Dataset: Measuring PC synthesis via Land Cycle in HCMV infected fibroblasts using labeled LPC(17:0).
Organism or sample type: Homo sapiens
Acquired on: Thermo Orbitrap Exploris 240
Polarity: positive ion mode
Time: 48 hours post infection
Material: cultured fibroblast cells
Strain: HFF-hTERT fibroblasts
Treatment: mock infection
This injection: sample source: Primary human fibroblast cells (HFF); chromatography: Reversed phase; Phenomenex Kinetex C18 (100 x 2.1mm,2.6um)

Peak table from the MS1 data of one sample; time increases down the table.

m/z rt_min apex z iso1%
920.6441 8.34 2.1e5 1 65
640.5875 8.34 1.4e5 - -
800.5547 8.34 1.4e5 - -
644.5971 8.34 1.3e5 - -
569.3665 8.34 8.1e4 - -
1150.8184 8.35 2.3e5 1 63
971.6407 8.35 2.2e5 - -
1172.8001 8.35 1.5e5 1 79
536.3997 8.35 8.1e4 - -
632.5979 8.37 1.8e5 - -
850.6290 8.37 1.5e5 - -
965.6243 8.37 1.2e5 - -
626.5868 8.37 1.2e5 - -
895.6275 8.37 1.2e5 - -
581.5143 8.37 8.1e4 - -
409.1622 8.37 8.1e4 - -
834.5227 8.37 6.9e4 - -
786.6818 8.38 7.0e5 - -
809.6708 8.38 3.1e5 - -
720.6503 8.38 2.7e5 1 49
878.6642 8.38 1.9e5 - -
893.6252 8.38 1.6e5 - -
887.8027 8.38 1.1e5 - -
730.5402 8.38 7.4e4 - -
706.6346 8.38 6.2e4 - -
636.5567 8.39 3.9e5 1 45
972.6445 8.39 1.5e5 - -
477.4412 8.39 1.5e5 - -
641.5464 8.40 5.6e5 - -
635.4650 8.40 4.8e5 1 42
1215.9928 8.40 2.9e5 1 101
597.5089 8.40 2.5e5 1 42
641.5119 8.40 2.2e5 1 48
695.7030 8.40 1.8e5 - -
687.4775 8.40 1.6e5 - -
616.5635 8.40 1.5e5 - -
851.6991 8.40 1.3e5 - -
737.7127 8.40 1.1e5 - -
1039.6279 8.40 9.4e4 - -
816.5883 8.40 8.8e4 - -
704.5197 8.40 8.2e4 - -
469.2195 8.40 8.2e4 - -
576.5716 8.41 6.0e5 1 37
594.5821 8.41 3.4e5 1 39
890.6631 8.41 1.4e5 - -
355.0700 8.41 1.2e5 - -
398.3348 8.42 5.8e5 1 20
867.6665 8.42 4.7e5 - -
636.5924 8.42 3.7e5 1 58
790.5593 8.42 3.4e5 - -
696.6143 8.42 2.9e5 1 45
693.5645 8.42 2.9e5 - -
806.6067 8.42 2.4e5 1 37
601.5210 8.42 2.1e5 1 44
772.7028 8.42 2.1e5 - -
688.6086 8.42 2.0e5 - -
796.6668 8.42 1.8e5 - -
1000.7662 8.42 1.6e5 1 73
427.3689 8.42 1.5e5 - -
825.6559 8.42 1.5e5 - -
651.6148 8.42 1.4e5 - -
1022.7468 8.42 1.0e5 - -
591.5824 8.42 8.9e4 - -
650.6447 8.42 8.1e4 - -
793.5928 8.42 7.3e4 - -
708.6501 8.43 5.8e5 1 49
766.5735 8.43 3.1e5 1 41
913.8175 8.43 2.1e5 - -
1244.0255 8.43 8.1e4 - -
467.2618 8.43 7.5e4 - -
629.5115 8.44 5.2e5 1 41
780.6707 8.44 1.5e5 - -
788.5527 8.44 1.1e5 - -
536.4003 8.44 7.4e4 - -
589.5191 8.45 2.2e5 1 45
824.6509 8.45 2.2e5 - -
899.8031 8.45 2.0e5 1 61
844.5796 8.45 7.9e4 - -
341.2687 8.45 7.3e4 - -
503.3560 8.45 7.3e4 - -
889.6504 8.45 6.9e4 - -
775.6406 8.46 6.6e5 1 26
481.4251 8.46 5.3e5 1 30
822.5985 8.46 2.8e5 1 42
663.4948 8.46 1.2e5 - -
811.6670 8.47 4.8e5 - -
313.2737 8.47 3.7e5 1 27
669.5785 8.47 1.4e5 - -
607.4703 8.47 1.2e5 - -
653.5882 8.47 7.0e4 - -
610.4104 8.47 6.5e4 - -
721.7186 8.48 3.1e5 1 54
656.6180 8.48 3.0e5 1 38
861.6807 8.48 2.0e5 - -
628.5867 8.48 1.8e5 - -
629.5883 8.48 1.6e5 - -
648.5549 8.48 1.2e5 - -
649.5597 8.48 1.2e5 - -
366.3731 8.48 7.9e4 - -
635.5034 8.48 6.1e4 - -
